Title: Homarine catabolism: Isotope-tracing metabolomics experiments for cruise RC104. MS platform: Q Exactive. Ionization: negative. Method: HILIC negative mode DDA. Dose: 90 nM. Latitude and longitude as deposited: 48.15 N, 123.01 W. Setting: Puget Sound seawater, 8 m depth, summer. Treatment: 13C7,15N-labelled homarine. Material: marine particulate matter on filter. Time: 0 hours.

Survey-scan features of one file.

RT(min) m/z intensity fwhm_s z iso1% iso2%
16.48 117.0194 1.7e4 19 - - -
16.48 157.0106 1.3e4 19 - - -
16.48 205.0726 1.2e4 17 - - -
16.51 171.0666 8.3e4 13 - - -
16.51 157.0509 8.0e4 16 - - -
16.51 121.0394 5.2e4 21 - - -
16.51 90.0084 4.5e4 17 - - -
16.51 125.0344 4.3e4 21 - - -
16.51 194.9297 4.2e4 12 - - -
16.51 146.0349 3.9e4 27 - - -
16.51 161.0458 3.0e4 16 - - -
16.51 133.0588 2.8e4 15 - - -
16.51 292.9134 1.9e4 25 - - -
16.51 61.0256 1.7e4 33 - - -
16.51 137.0456 1.7e4 16 - - -
16.51 199.1695 1.6e4 67 - - -
16.51 188.0568 1.5e4 16 - - -
16.51 158.0461 1.5e4 20 - - -
16.51 178.0613 1.3e4 19 - - -
16.51 141.0658 1.3e4 22 - - -
16.51 141.0294 1.3e4 18 - - -
16.51 276.8796 1.2e4 10 - - -
16.51 176.0456 1.2e4 19 - - -
16.53 61.0360 3.2e4 35 - - -
16.53 300.9237 1.6e4 9 - - -
16.53 212.0256 1.2e4 10 - - -
16.55 61.0171 7.0e4 10 - - -
16.55 212.2382 2.0e4 10 - - -
16.58 318.8859 1.3e4 12 - - -
16.58 322.9181 1.2e4 22 - - -
16.58 290.9220 1.2e4 12 - - -
16.60 61.0166 7.7e4 8 - - -
16.60 141.0002 7.4e4 56 - - -
16.60 61.1150 7.1e4 14 - - -
16.60 235.1208 2.0e4 59 - - -
16.60 314.8808 1.8e4 36 - - -
16.60 135.0664 1.4e4 44 - - -
16.60 180.0769 1.2e4 27 - - -
16.62 121.0282 3.3e4 15 - - -
16.62 228.0694 1.6e4 75 - - -
16.62 211.7865 1.3e4 25 - - -
16.64 61.0361 4.3e4 15 - - -
16.64 212.0168 3.8e4 41 - - -
16.64 237.1239 1.9e4 41 - - -
16.64 94.9124 1.7e4 76 - - -
16.64 274.9443 1.4e4 16 - - -
16.64 149.0538 1.2e4 16 - - -
16.66 92.9743 1.7e4 11 - - -
16.68 131.0351 7.1e4 13 - - -
16.70 194.9297 3.9e4 8 - - -
16.70 142.9620 2.1e4 25 - - -
16.72 209.0086 2.4e4 27 - - -
16.72 211.0664 1.2e4 9 - - -
16.72 200.9530 1.2e4 32 - - -
16.74 143.9145 4.5e4 91 - - -
16.74 212.0184 2.6e4 9 - - -
16.74 165.0183 2.0e4 33 - - -
16.74 228.0883 1.6e4 36 - - -
16.74 271.9002 1.3e4 28 - - -
16.74 158.9553 1.2e4 45 - - -
16.76 67.0288 1.6e4 13 - - -
16.79 212.0254 1.6e4 17 - - -
16.79 220.9158 1.1e4 14 - - -
16.81 290.9221 1.6e4 13 - - -
16.81 154.0611 1.4e4 29 - - -
16.81 254.9183 1.2e4 15 - - -
16.81 115.0136 1.2e4 30 - - -
16.83 194.9298 3.9e4 35 - - -
16.83 194.9050 1.6e4 68 - - -
16.83 267.9022 1.6e4 9 - - -
16.85 95.0601 1.5e4 36 - - -
16.85 196.9275 1.4e4 11 - - -
16.87 160.9532 1.9e4 12 - - -
16.87 136.9782 1.5e4 71 - - -
16.87 205.0726 1.4e4 10 - - -
16.87 356.8937 1.3e4 22 - - -
16.89 69.0081 1.7e4 40 - - -
16.89 268.8985 1.4e4 50 - - -
16.89 179.0565 1.2e4 40 - - -
16.91 126.0297 1.6e4 36 - - -
16.91 79.0288 1.4e4 23 - - -
16.93 61.1149 6.7e4 12 - - -
16.93 245.9134 2.2e4 25 - - -
16.93 114.9328 1.2e4 50 - - -
16.93 200.0933 1.2e4 20 - - -
16.93 134.9849 1.2e4 18 - - -
16.96 99.9245 4.5e4 36 - - -
16.96 326.8751 1.3e4 15 - - -
16.96 134.8934 1.3e4 26 - - -
16.96 61.0086 1.2e4 21 - - -
16.98 123.6856 1.2e4 57 - - -
16.98 61.0202 1.2e4 12 - - -
17.00 211.2790 4.0e4 13 - - -
17.00 211.0664 1.2e4 10 - - -
17.02 121.0282 3.1e4 34 - - -
17.02 157.0106 1.4e4 39 - - -
17.02 228.9328 1.3e4 9 - - -
17.02 300.9236 1.3e4 66 - - -
17.04 117.9274 3.2e4 45 - - -
17.06 82.0397 9.1e4 75 - - -
17.06 131.0351 8.6e4 7 - - -
17.06 114.0184 3.7e4 39 - - -
17.06 84.0190 3.1e4 9 - - -
17.06 76.9866 2.7e4 6 - - -
17.06 84.0271 1.6e4 25 - - -
17.06 162.0775 1.6e4 54 - - -
17.06 158.9553 1.2e4 7 - - -
17.08 142.9620 3.0e4 36 - - -
17.08 109.0758 2.8e4 26 - - -
17.08 241.9228 1.7e4 45 - - -
17.08 212.0258 1.5e4 34 - - -
17.11 220.9440 1.2e4 21 - - -
17.11 122.0711 1.2e4 9 - - -
17.13 96.9835 1.5e4 17 - - -
17.13 254.9125 1.5e4 9 - - -
17.13 166.9513 1.2e4 12 - - -
17.15 61.1149 7.1e4 6 - - -
17.15 61.0170 6.2e4 8 - - -
17.15 212.0174 3.1e4 22 - - -
17.15 155.9993 3.0e4 41 - - -
17.15 138.9132 1.8e4 27 - - -
17.15 199.9563 1.3e4 21 - - -
17.17 69.0081 1.8e4 29 - - -
17.17 244.9250 1.3e4 17 - - -
17.20 211.9115 3.5e4 9 - - -
17.20 156.0557 1.5e4 10 - - -
17.21 131.0351 7.2e4 8 - - -
17.21 61.0360 3.3e4 21 - - -
17.21 123.0187 2.7e4 16 - - -
17.21 135.0552 2.6e4 18 - - -
17.21 156.9384 1.8e4 105 - - -
17.21 160.0618 1.7e4 74 - - -
17.21 200.9527 1.7e4 16 - - -
17.21 204.0883 1.4e4 14 - - -
17.23 302.9213 1.7e4 9 - - -
17.23 220.9159 1.7e4 20 - - -
17.28 271.9003 1.6e4 9 - - -
17.30 174.9734 3.1e4 20 - - -
17.30 142.0399 1.5e4 29 - - -
17.30 200.0933 1.5e4 18 - - -
17.30 262.9118 1.4e4 14 - - -
17.32 157.0509 4.5e4 6 - - -
17.32 212.1312 3.4e4 69 - - -
17.34 61.0166 6.6e4 6 - - -
17.34 112.9360 3.6e4 25 - - -
17.34 228.0694 2.0e4 90 - - -
17.34 212.1232 1.2e4 40 - - -
17.36 61.1149 7.5e4 11 - - -
17.36 121.0282 2.8e4 9 - - -
17.39 131.0351 7.5e4 15 - - -
17.39 104.0241 1.9e4 19 - - -
17.39 154.0611 1.6e4 36 - - -
17.39 122.0711 1.4e4 14 - - -
17.39 206.1622 1.4e4 51 - - -
17.39 211.0665 1.3e4 9 - - -
17.39 191.0931 1.2e4 24 - - -
17.40 141.0002 6.6e4 57 - - -
17.40 151.0502 1.7e4 44 - - -
17.40 191.0566 1.4e4 21 - - -
17.40 82.0478 1.2e4 35 - - -
17.43 95.0601 1.7e4 14 - - -
17.43 274.9217 1.6e4 19 - - -
17.45 263.9114 2.4e4 18 - - -
17.45 314.8808 1.9e4 54 - - -
17.45 253.9021 1.4e4 41 - - -
17.45 262.9116 1.2e4 17 - - -
17.45 160.9484 1.2e4 18 - - -
17.47 92.9743 1.5e4 100 - - -
17.47 125.8983 1.1e4 42 - - -
17.49 61.1150 7.5e4 9 - - -
17.52 274.9089 1.8e4 36 - - -
17.52 188.0569 1.2e4 56 - - -
17.54 61.0167 5.7e4 16 - - -
17.54 121.0283 3.3e4 7 - - -
17.54 61.0026 2.0e4 20 - - -
17.54 304.8863 1.6e4 21 - - -
17.54 340.9162 1.1e4 8 - - -
17.56 194.9692 1.1e4 18 - - -
17.58 76.9867 1.8e4 9 - - -
17.58 262.4133 1.6e4 15 - - -
17.58 225.0885 1.2e4 7 - - -
17.60 61.1150 9.1e4 6 - - -
17.60 211.2785 5.0e4 19 - - -
17.60 212.8746 4.5e4 19 - - -
17.60 138.9364 1.5e4 18 - - -
17.60 136.9484 1.4e4 24 - - -
17.60 283.8797 1.3e4 14 - - -
17.60 265.9097 1.2e4 10 - - -
17.62 293.1756 1.6e4 45 - - -
17.64 212.1327 2.6e4 14 - - -
17.64 122.0711 1.4e4 73 - - -
17.64 273.9249 1.4e4 5 - - -
17.66 121.0282 2.5e4 15 - - -
17.66 141.0294 1.4e4 50 - - -
17.68 222.9141 1.5e4 27 - - -
17.70 230.9541 1.5e4 35 - - -
17.70 134.9852 1.3e4 46 - - -
17.70 250.9627 1.1e4 9 - - -
17.73 125.8990 1.2e4 33 - - -
17.73 212.1234 1.2e4 14 - - -
17.75 61.9980 2.4e4 45 - - -
17.75 212.0256 1.3e4 13 - - -
17.75 229.9151 1.2e4 11 - - -
17.77 242.9215 1.2e4 10 - - -
17.78 169.0509 1.9e4 18 - - -
17.78 176.0569 1.5e4 8 - - -
17.78 117.0445 1.5e4 7 - - -
17.78 61.0266 1.2e4 40 - - -
17.78 126.0296 1.2e4 6 - - -
17.81 205.0726 1.7e4 15 - - -
17.81 274.9216 1.5e4 27 - - -
17.81 143.0702 1.3e4 33 - - -
17.83 245.9133 1.9e4 52 - - -
17.83 262.9011 1.5e4 74 - - -
17.85 322.9180 1.4e4 33 - - -
17.85 255.9228 1.2e4 10 - - -
17.85 172.0506 1.2e4 15 - - -
17.87 61.0170 7.8e4 7 - - -
17.87 134.9596 2.5e4 62 - - -
17.87 171.1381 1.7e4 14 - - -
17.87 203.9281 1.6e4 33 - - -
17.87 296.8971 1.2e4 10 - - -
17.87 158.9553 1.2e4 62 - - -
17.87 232.9236 1.2e4 32 - - -
17.89 212.0174 3.5e4 67 - - -
17.92 150.9584 4.2e4 168 - - -
17.92 61.0361 3.1e4 41 - - -
17.92 107.0367 2.3e4 15 - - -
17.92 61.0255 1.4e4 24 - - -
17.92 290.9219 1.2e4 61 - - -
17.96 116.0241 5.5e4 49 - - -
17.96 211.2790 4.2e4 29 - - -
17.96 119.0602 2.6e4 12 - - -
17.96 228.0884 2.1e4 38 - - -
17.96 108.0441 1.7e4 14 - - -
17.96 141.0657 1.7e4 18 - - -
17.96 220.9440 1.7e4 33 - - -
17.96 176.0820 1.6e4 37 - - -
17.96 227.0573 1.4e4 18 - - -
17.96 165.0183 1.4e4 39 - - -
17.96 93.0445 1.2e4 22 - - -
17.96 168.0405 1.2e4 8 - - -
17.98 356.8937 2.0e4 30 - - -
17.98 235.1208 1.8e4 144 - - -
17.98 61.0027 1.6e4 43 - - -
17.98 97.0030 1.5e4 6 - - -
17.98 94.0397 1.5e4 73 - - -
18.00 61.0168 6.5e4 23 - - -
18.00 271.9004 1.8e4 35 - - -
18.00 61.0202 1.2e4 30 - - -
18.03 76.9967 1.6e4 28 - - -
18.03 274.9089 1.6e4 36 - - -
18.03 72.0078 1.5e4 10 - - -
18.04 211.9116 4.0e4 18 - - -
18.04 212.0255 1.3e4 31 - - -
18.04 250.9625 1.1e4 14 - - -
18.07 89.0132 3.8e4 18 - - -
18.07 61.0362 2.9e4 25 - - -
18.07 61.9980 2.6e4 49 - - -
18.07 200.0933 2.5e4 36 - - -
18.07 183.0668 2.2e4 11 - - -
18.07 117.0445 1.6e4 18 - - -
18.09 214.9330 3.6e4 224 - - -
18.09 203.0929 2.2e4 53 - - -
18.09 176.9316 1.7e4 26 - - -
18.09 250.9218 1.5e4 14 - - -
18.11 142.0399 2.4e4 18 - - -
18.11 300.9236 1.9e4 20 - - -
18.11 270.0654 1.8e4 123 - - -
18.11 228.9330 1.2e4 19 - - -
18.13 66.0084 7.5e4 26 - - -
18.13 76.9687 4.9e4 121 - - -
18.13 76.0027 2.5e4 48 - - -
18.13 84.0271 1.9e4 43 - - -
18.13 118.0034 1.7e4 57 - - -
18.13 314.8807 1.5e4 36 - - -
18.13 200.0569 1.3e4 20 - - -
18.13 340.9163 1.2e4 10 - - -
18.16 108.0190 7.9e4 23 - - -
18.16 141.0002 6.6e4 77 - - -
18.16 186.0776 6.5e4 38 - - -
18.16 161.0459 4.6e4 43 - - -
18.16 164.0455 4.1e4 16 - - -
18.16 110.0428 4.0e4 38 - - -
18.16 190.0726 3.3e4 33 - - -
18.16 84.0189 2.7e4 10 - - -
18.16 79.0288 1.9e4 23 - - -
18.16 147.0553 1.8e4 19 - - -
18.16 177.0408 1.7e4 14 - - -
18.16 96.0441 1.7e4 62 - - -
18.16 149.0346 1.7e4 38 - - -
18.16 146.0460 1.7e4 9 - - -
18.16 199.0620 1.5e4 27 - - -
18.16 298.9032 1.2e4 33 - - -
18.18 206.1623 1.6e4 31 - - -
18.18 306.8994 1.3e4 10 - - -
18.19 93.0081 7.9e4 49 - - -
18.19 149.0458 6.9e4 43 - - -
18.19 160.0618 3.5e4 8 - - -
18.19 150.0298 3.3e4 41 - - -
18.19 161.0822 3.1e4 22 - - -
18.19 135.0300 2.8e4 42 - - -
18.19 159.0302 2.4e4 10 - - -
18.19 158.0713 2.1e4 30 - - -
18.19 157.0095 1.8e4 8 - - -
18.19 225.0886 1.8e4 95 - - -
18.19 149.0538 1.7e4 32 - - -
18.19 176.0569 1.6e4 12 - - -
18.19 127.0136 1.5e4 12 - - -
18.19 165.0407 1.2e4 13 - - -
18.22 99.0550 1.5e4 58 - - -
18.24 256.9463 4.7e4 446 - - -
18.24 199.1695 1.7e4 73 - - -
18.26 208.9491 4.1e4 190 - - -
18.26 121.0282 2.6e4 17 - - -
18.26 179.0565 2.6e4 21 - - -
18.26 107.0366 2.4e4 22 - - -
18.26 146.0542 2.1e4 50 - - -
18.26 191.0931 2.0e4 53 - - -
18.26 116.0190 1.7e4 56 - - -
18.28 61.1149 7.2e4 19 - - -
18.28 154.0611 1.9e4 45 - - -
18.28 115.0289 1.7e4 49 - - -
18.28 283.8798 1.5e4 9 - - -
18.30 95.0601 2.0e4 43 - - -
18.30 135.0188 2.0e4 27 - - -
18.30 184.0065 1.6e4 119 - - -
18.33 117.0908 1.3e4 38 - - -
18.33 258.9107 1.2e4 13 - - -
18.35 61.1150 9.1e4 5 - - -
18.35 65.9972 5.7e4 21 - - -
18.35 212.8741 5.2e4 16 - - -
18.35 211.2787 4.9e4 6 - - -
18.35 137.0538 1.6e4 8 - - -
18.35 204.0882 1.6e4 66 - - -
18.35 271.9004 1.5e4 35 - - -
18.35 122.0235 1.2e4 11 - - -
18.37 210.0776 1.9e4 22 - - -
18.39 254.9125 1.6e4 32 - - -
18.41 99.0186 7.8e4 50 - - -
18.41 289.9586 1.3e4 10 - - -
18.43 121.0281 2.5e4 9 - - -
18.43 129.0294 1.5e4 40 - - -
18.43 141.0658 1.5e4 21 - - -
18.46 241.9228 2.3e4 45 - - -
18.46 203.9282 2.1e4 7 - - -
18.46 316.9011 1.9e4 53 - - -
18.46 157.0108 1.5e4 27 - - -
18.46 61.0034 1.3e4 37 - - -
18.46 122.9663 1.2e4 18 - - -
18.48 61.1150 7.7e4 8 - - -
18.48 211.2787 4.0e4 11 - - -
18.48 61.0361 3.4e4 42 - - -
18.48 212.1325 3.0e4 27 - - -
18.48 220.9440 1.5e4 31 - - -
18.48 237.1238 1.2e4 35 - - -
18.50 120.0190 3.2e4 27 - - -
18.50 176.0820 1.6e4 28 - - -
18.50 211.0665 1.5e4 17 - - -
18.52 90.0084 5.7e4 66 - - -
18.52 205.0726 2.4e4 31 - - -
18.56 125.0344 8.2e4 53 - - -
18.56 140.0454 4.7e4 43 - - -
18.56 76.9867 3.6e4 22 - - -
18.56 212.1307 3.2e4 40 - - -
18.56 115.0136 2.6e4 16 - - -
18.56 245.9134 2.0e4 18 - - -
18.56 212.8760 1.9e4 8 - - -
18.56 149.0539 1.6e4 38 - - -
18.56 102.9874 1.5e4 106 - - -
18.56 177.0409 1.4e4 19 - - -
18.56 72.9918 1.3e4 12 - - -
18.56 326.8747 1.3e4 10 - - -
18.56 232.0834 1.3e4 17 - - -
18.56 155.0451 1.3e4 12 - - -
18.59 150.9583 4.6e4 41 - - -
18.59 248.9650 2.2e4 17 - - -
18.59 158.9553 1.3e4 59 - - -
18.59 97.0030 1.2e4 33 - - -
18.59 125.0708 1.2e4 14 - - -
18.59 85.0030 1.2e4 12 - - -
18.61 172.0506 1.2e4 43 - - -
18.63 61.0167 7.0e4 6 - - -
18.63 89.0231 2.8e4 61 - - -
18.63 92.9585 1.5e4 78 - - -
18.63 284.2673 1.4e4 30 - - -
18.63 231.9675 1.2e4 18 - - -
18.65 61.0166 6.1e4 12 - - -
18.65 76.9967 1.6e4 69 - - -
18.67 212.0937 9.2e4 31 - - -
18.67 212.2365 3.9e4 7 - - -
18.67 211.9113 3.5e4 10 - - -
18.67 188.0569 2.5e4 50 - - -
18.67 61.0026 1.7e4 66 - - -
18.67 162.0299 1.6e4 35 - - -
18.67 212.0257 1.6e4 40 - - -
18.67 158.0350 1.2e4 21 - - -
18.69 111.0187 5.8e4 62 - - -
18.69 92.0492 4.3e4 237 - - -
18.69 156.0556 2.5e4 13 - - -
